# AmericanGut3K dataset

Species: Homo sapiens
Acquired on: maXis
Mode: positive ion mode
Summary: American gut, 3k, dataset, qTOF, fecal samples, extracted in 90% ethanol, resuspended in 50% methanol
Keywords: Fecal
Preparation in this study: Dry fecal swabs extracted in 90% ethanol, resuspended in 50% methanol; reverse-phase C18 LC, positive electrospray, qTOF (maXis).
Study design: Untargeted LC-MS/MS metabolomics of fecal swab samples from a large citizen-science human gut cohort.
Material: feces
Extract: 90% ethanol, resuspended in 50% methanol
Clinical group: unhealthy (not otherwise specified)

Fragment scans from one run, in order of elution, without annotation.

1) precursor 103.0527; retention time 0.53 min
strong (>30%): 103.0537
medium (5-30%): 77.0373

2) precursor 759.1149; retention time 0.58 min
strong (>30%): 138.0902 622.0284
medium (5-30%): 121.0638 540.0065 623.0289
weak (<5%): 122.0652 139.0949 168.0030 175.1106 185.9541 186.9612 226.0770 230.0408 243.9460 245.9380 246.9192 248.0412 269.9348 272.9490 287.9496 289.9431 292.0911 331.9564 363.8061 369.1003 393.9747 411.9816 413.9841 435.8419 455.9824 477.9862 558.0198 622.5172 624.0193 626.1891 628.3351

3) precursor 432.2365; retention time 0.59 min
strong (>30%): 132.1030 301.1384 319.1536 337.1644
medium (5-30%): 87.0960 117.0707 118.9199 121.0614 122.0702 170.0531 185.0898 187.0572 188.0530 204.0834 206.0736 207.1017 211.1050 213.1182 224.0789 250.0804 254.0990 269.0878 269.1150 272.9735 273.1853 276.1358 278.1276 283.1082 285.2774 302.1259 303.1012 319.1147 320.1546 335.1119 342.0879 343.1148

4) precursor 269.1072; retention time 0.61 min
strong (>30%): 121.0640 138.0909 269.1095
medium (5-30%): 113.1124 122.0686 132.1022 168.0623 251.1016 252.1193 267.1212
weak (<5%): 86.0959 107.0589 110.0716 123.0717 123.1607 125.8522 127.0469 142.0299 146.0403 150.0742 156.0744 161.0077 165.0467 178.0340 188.1170 193.0804 197.0349 202.0367 207.0862 211.1058 212.0954 223.1099 225.1219 235.1089

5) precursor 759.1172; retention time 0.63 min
strong (>30%): 138.0906 622.0283
medium (5-30%): 121.0638 623.0316
weak (<5%): 122.0675 139.0960 245.9403 249.9259 267.9430 268.9214 277.0919 289.9400 311.9465 331.9580 351.9524 391.9732 413.9771 455.9917 457.9749 475.9886 477.9905 540.0002 540.9853 558.0187 624.0331

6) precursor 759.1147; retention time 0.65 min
strong (>30%): 138.0911 622.0284
medium (5-30%): 121.0643 623.0293
weak (<5%): 122.0655 139.0960 247.9334 248.9227 269.9375 311.9476 331.9564 393.9665 455.9877 476.0011 477.9869 540.0042 558.0175 621.9329 622.9697 624.0403

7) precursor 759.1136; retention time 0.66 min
strong (>30%): 138.0905 622.0300
medium (5-30%): 121.0644 540.0058 623.0325
weak (<5%): 122.0681 139.0924 167.9397 245.9353 274.9342 287.9460 289.9427 331.9544 352.9449 393.9669 413.9755 455.9895 475.9939 477.9879 558.0163 621.9347 624.0384

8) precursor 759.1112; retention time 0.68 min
strong (>30%): 138.0907 622.0287
medium (5-30%): 121.0640 623.0326
weak (<5%): 122.0668 139.0935 285.9527 351.9558 413.9781 475.9879 477.9907 540.0044 558.0155 624.0429

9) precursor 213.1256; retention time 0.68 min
strong (>30%): 213.1231
medium (5-30%): 116.0692
weak (<5%): 89.0551 98.0570 125.0709 126.0886 143.9942 155.9694 158.0422 165.0010 166.0268 166.0817 166.1227 167.1176 168.0051 191.0245 195.0729 195.1215 197.1523 198.0708

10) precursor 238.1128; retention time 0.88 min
strong (>30%): 110.0714 192.1072 220.1036 238.1112
medium (5-30%): 89.0613 121.0642 122.0621 123.0559 133.0482 133.0910 134.0237 136.0654 138.1166 143.0640 146.0646 148.1086 164.1167 166.0622 174.0984 175.0844 175.1230 175.9126 176.1022 177.0868 183.1010 192.1350 193.0679 193.1123 193.1302 194.0406 195.1468 207.1159 209.9984 216.0748 222.0646 229.0304

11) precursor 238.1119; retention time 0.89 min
strong (>30%): 192.1123 238.1139
medium (5-30%): 99.0488 110.0690 111.0871 146.0616 146.0936 147.1030 148.1000 166.0633 167.0601 174.0913 217.0640 220.0991
weak (<5%): 88.0765 107.0557 115.0732 129.0218 132.0993 134.9735 153.0632 159.9704 165.1068 175.0508 175.1003 191.0420 192.0811 194.0780 202.0830 209.1411 216.1120

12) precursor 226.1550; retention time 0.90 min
strong (>30%): 125.0702 209.1288 226.1528
medium (5-30%): 82.0620 95.0583 110.9496 124.0881 127.9728 129.1008 130.0875 139.9881 140.9667 154.0737 179.0254 179.0763 181.1311 182.1276 206.9678 210.1337 211.1266
weak (<5%): 83.0678 84.0789 128.0743 155.9748 156.1006 163.1275 164.1093 181.0616 182.0439 191.1971 191.9627 207.0484 209.9433

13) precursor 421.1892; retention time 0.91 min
strong (>30%): 86.0957 219.1322 316.1501
medium (5-30%): 87.1033 141.1006 144.0281 153.0614 157.0615 175.0699 204.0645 204.0869 205.0814 226.1587 258.0974 259.0980 271.1333 284.0712 288.0459 289.1136 294.0820 303.2144 306.1653 317.1555 334.1403 337.0995 340.8058 357.2164 375.2104
weak (<5%): 118.0833 126.0899 131.0835 163.0420 201.1308 202.0836 208.0242 212.1221

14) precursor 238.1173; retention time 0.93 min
strong (>30%): 192.1096
medium (5-30%): 89.0571 95.0567 110.0705 121.0616 133.0884 146.0547 146.0889 147.9728 156.0873 162.0941 165.9630 166.8822 174.1290 175.0300 175.0852 191.0679 193.1200 209.1389 220.0967 221.0936 222.0953 231.1399 231.9375 235.0384

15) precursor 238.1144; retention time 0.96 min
strong (>30%): 192.1125 220.1000
medium (5-30%): 80.0475 89.0223 95.0590 100.9906 111.0720 121.0659 132.0770 133.0889 135.1051 136.0498 146.0599 147.0918 150.0924 151.0787 172.0685 175.0227 177.0529 178.1591 181.9362 193.0448 193.1043 195.1108 195.1639 195.1981 209.9945 214.9155 219.1080 221.1030 221.8699 223.1228

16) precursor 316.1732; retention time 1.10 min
strong (>30%): 120.0802 166.0861
medium (5-30%): 121.0849 131.0486 167.0896 294.1735 314.1751
weak (<5%): 84.0801 95.0862 103.0914 116.0695 118.0822 133.0621 145.0615 147.0902 149.0576 158.0956 165.9803 166.2071 166.9444 172.1366 188.0865 196.0588 205.1344 209.0853 229.1266 259.9981 271.0771 271.1528 272.0221 276.0653 287.0525 299.1674 314.0938 316.1698

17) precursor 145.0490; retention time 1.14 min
strong (>30%): 113.0303 126.0361 145.0517
medium (5-30%): 99.0256 99.0758 112.0232 115.0238 116.9570 119.9746 122.0190 124.0370 127.0310 128.0244

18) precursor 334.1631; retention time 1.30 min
strong (>30%): 201.1246 229.1180
medium (5-30%): 86.0968 121.0824 155.1187 166.0861 167.0893 184.1145 317.1479 334.1597
weak (<5%): 87.0569 95.0622 98.0614 116.0330 120.0788 144.9989 149.0629 152.9814 162.0014 173.1255 183.1186 196.0682 200.9811 202.1096 207.0424 207.0745 219.1309 227.0344 229.0898 230.1331 247.0159 258.1809 289.1306 291.0895 316.1546 332.1035

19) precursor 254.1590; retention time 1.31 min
strong (>30%): 195.1131 254.1608
medium (5-30%): 167.1191 194.1267 196.1155
weak (<5%): 98.0595 122.0935 125.0703 134.0427 168.1189 180.1144 193.0962 194.0977 212.1366 237.1339 238.1389 242.9533 252.1563

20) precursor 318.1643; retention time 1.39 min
strong (>30%): 86.0946 205.0817 229.1175 261.1236 318.1626
medium (5-30%): 87.0989 114.0924 125.0725 130.0506 132.0997 136.0729 142.0879 145.0579 147.0738 154.9400 155.1197 172.1097 183.1116 185.0714 187.1080 192.0773 197.8564 199.1217 203.1381 219.1034 227.0976 230.1190 230.9763 233.1287 244.0438 255.2007 262.1353 274.1036 281.0739 284.0865 301.1576

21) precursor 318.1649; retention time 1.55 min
strong (>30%): 86.0947 205.0801 229.1159 318.1639
medium (5-30%): 85.0845 90.0536 127.0645 132.0744 135.1164 137.1306 143.1197 144.0998 151.9986 155.1120 157.1311 157.9907 159.0730 168.1297 172.1391 177.0852 181.1009 183.1057 189.0072 201.1251 206.0851 219.1001 221.0347 227.1031 230.1192 258.0281 261.1233 265.0435 272.0982 294.0669 303.1423 316.2106

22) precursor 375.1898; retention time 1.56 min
strong (>30%): 147.0763 201.1239 375.1845
medium (5-30%): 86.0950 98.0937 101.0698 130.0524 130.0903 133.0606 167.1511 211.0578 229.1166 231.0501 260.1632 263.0865 286.0308 315.0866 331.1156 342.0746 355.1610 357.1558 359.1780
weak (<5%): 110.0970 135.0548 197.1242 203.9580 215.0265 234.0924 235.1084 245.0245 271.1718 275.9892 280.9717 293.1064 316.0808 334.2200

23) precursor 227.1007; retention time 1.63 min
strong (>30%): 116.0726 227.1015
medium (5-30%): 84.0406 85.0476 125.0740 140.1114 168.0333 176.0686 181.0606 181.0911 181.1299 191.1033 198.9859 204.9605 209.0913 225.0016
weak (<5%): 110.9078 208.0961 210.0991

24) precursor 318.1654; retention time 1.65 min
strong (>30%): 86.0961 205.0809 229.1194 318.1679
medium (5-30%): 87.1002 98.0952 120.0690 144.1040 145.0566 173.1347 188.1127 189.1036 189.8940 195.0610 196.1159 198.1190 206.0931 230.1159 236.9677 272.8663 307.0890 311.0967
weak (<5%): 88.0409 122.0975 154.1027 159.0753 170.0465 175.0281 175.0800 196.1357 201.0429 232.8944 253.9623 261.1222 280.1506 283.2687

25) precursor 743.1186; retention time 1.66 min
strong (>30%): 122.0967 622.0297
medium (5-30%): 288.0873 472.1236 477.9907 478.8912 540.0097 558.0121 623.0358 624.0267
weak (<5%): 123.1045 185.9492 206.9694 219.0048 226.9774 227.9512 291.9330 328.1427 331.9552 347.0727 350.1284 351.9620 371.9668 388.3872 393.9515 393.9771 413.9682 415.9538 435.9817 455.9915 469.5668 475.9979 494.5315 575.8346 606.1954 621.8985

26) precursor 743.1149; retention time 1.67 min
strong (>30%): 122.0951 622.0267
medium (5-30%): 105.0700 123.0949 274.9330 413.9717 415.9795 475.9971 477.9875 540.0094 578.3546 623.0286 678.0233
weak (<5%): 124.1017 126.0345 126.0613 135.0030 197.0784 267.9442 289.9541 292.9822 348.3980 348.8515 372.3203 391.1123 412.8422 466.0597 471.5165 490.1339 529.2085 541.6237 546.9120 585.1975 621.5999 621.7037 725.2144

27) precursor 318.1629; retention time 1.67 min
strong (>30%): 86.0945 229.1176 318.1625
medium (5-30%): 87.0979 88.0382 90.0564 93.0714 98.9747 131.0006 143.0389 143.1163 145.0591 159.0783 163.0457 170.0399 187.0696 190.9591 196.1124 202.1286 205.0402 205.0804 206.0848 213.9821 214.0824 228.9904 230.1205 232.0517 235.8786 242.1152 254.1530 261.1216 295.9844 311.1429
weak (<5%): 84.0798 181.1377 300.1401

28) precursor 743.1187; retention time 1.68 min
strong (>30%): 122.0960 622.0307 623.0261
medium (5-30%): 246.9930 247.9304 270.9250 292.9219 351.9631 451.0353 458.9933 475.9921 477.9803 539.9960 558.0073 566.9768 624.0217
weak (<5%): 122.0633 187.9847 211.1009 212.9163 244.9886 269.9341 274.9310 309.9576 329.0194 331.1188 341.9586 367.1797 399.9569 523.1183 540.0897 543.6055 613.5001 618.0217 621.9102 667.4896

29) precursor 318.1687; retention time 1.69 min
strong (>30%): 86.0959 201.1237 205.0842 229.1163
medium (5-30%): 87.0902 91.8780 124.0356 126.0155 128.1064 136.0698 158.1346 163.9988 170.0430 171.1511 172.0999 184.0947 192.0708 193.0610 201.0179 201.2361 204.0668 206.0781 210.0523 221.0340 228.1921 228.9809 229.0505 231.1024 247.1320 273.1482 273.9374 290.1681 301.1690 316.2145
weak (<5%): 219.1349

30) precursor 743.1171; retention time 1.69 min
strong (>30%): 122.0945 622.0305
medium (5-30%): 393.9692 540.0037 621.9373 623.0335
weak (<5%): 105.0702 160.9191 229.9619 247.9301 269.1107 270.9855 314.2490 321.2442 328.0745 331.9432 339.0535 343.0485 351.9716 413.9720 454.4928 475.9977 476.9748 484.0588 497.0008 499.9653 556.5573 558.0173 564.9745 572.5613 573.0592 589.5601 592.0223 621.0204 624.0852 666.0327

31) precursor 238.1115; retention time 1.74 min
strong (>30%): 174.0904 220.0984 238.1084
medium (5-30%): 133.0877 140.0831 159.0991 175.0660 178.0788 192.0690 192.1024 201.9220 219.2125 222.0708
weak (<5%): 175.1102 193.1039

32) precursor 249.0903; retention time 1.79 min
strong (>30%): 93.0553 95.0476 110.0654 138.0687 142.1098 153.0298 156.1223 162.0995 166.0616 178.1336 188.0673 195.1148 201.1209 202.1298 230.1333 247.1109
medium (5-30%): 131.0891

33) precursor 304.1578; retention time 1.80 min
strong (>30%): 201.1216
medium (5-30%): 121.0581 136.0751 162.0089 171.1054 172.0965 183.1133 186.0611 189.0159 189.1220 191.9165 213.1510 215.0827 229.1160 269.9998 270.0909 274.0756 275.0696 277.0745 299.0014 302.1380 302.1695
weak (<5%): 185.0451 228.1222 243.0957 282.9918

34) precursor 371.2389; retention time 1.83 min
strong (>30%): 195.1125 254.1605
medium (5-30%): 118.0880 119.0906 130.0504 162.0588 165.0637 167.1187 183.1140 192.8632 194.1297 194.8025 196.1159 212.0982 212.1407 221.0213 229.1190 247.1154 248.0390 254.1263 255.1629 256.1733 260.0530 290.0568 296.0347 310.1169 344.0201 351.0381 355.1409 360.0550 369.1644

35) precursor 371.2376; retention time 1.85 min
strong (>30%): 118.0842 195.1129 254.1613
medium (5-30%): 95.0862 101.0588 135.1196 161.1333 167.1167 181.0172 193.0635 194.1535 195.1505 229.1138 255.1691 256.9339 286.0430 299.9562 302.1034 319.1257 328.1666 342.2440 342.9981 343.0549 343.2536 354.1564 365.1885 371.2337
weak (<5%): 165.0846 211.0522 279.0210

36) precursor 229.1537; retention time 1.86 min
strong (>30%): 229.1557
medium (5-30%): 84.0795 100.0753 101.0598 110.0591 117.0732 130.0789 173.1252 182.0795 183.0834 185.9315 194.0649 210.0740 210.1259 211.1071

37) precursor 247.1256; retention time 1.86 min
strong (>30%): 86.0958 201.1216 247.1267
medium (5-30%): 132.1006 134.0457 138.0218 155.1140 164.1224 183.1261 185.0984 196.2444 202.1235
weak (<5%): 87.0985 128.1064 132.0742 167.0356 174.0170 200.1396 217.9610 228.1626 229.1122 231.0776 231.1237

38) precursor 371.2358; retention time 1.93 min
strong (>30%): 118.0839 254.1610
medium (5-30%): 149.1322 150.0950 183.1118 192.0717 195.1124 198.1135 202.0378 207.0854 220.1071 224.0906 229.1098 235.0803 235.9782 264.0204 265.1218 276.0802 305.9841 337.1447 369.2303 371.2354
weak (<5%): 116.0717 208.0341 210.9891 250.1054 252.8066 267.1190 353.0770 369.2936 369.3424

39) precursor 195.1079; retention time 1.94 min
strong (>30%): 89.0612 101.0614 119.0463 124.0489 131.1004 150.0539 152.0586 153.0829 167.1156 168.1387 170.9645 175.1136 180.9841 185.1039 190.0327
medium (5-30%): 98.0611

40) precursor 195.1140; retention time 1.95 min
strong (>30%): 195.1105
medium (5-30%): 89.0588 98.0567 114.0538 125.0707 130.9671 133.0843 148.1180 166.9851 167.1147 169.1426 177.1112 183.0396 186.1523
weak (<5%): 101.0594 135.0483 137.0956 166.0814 168.9921 185.0520
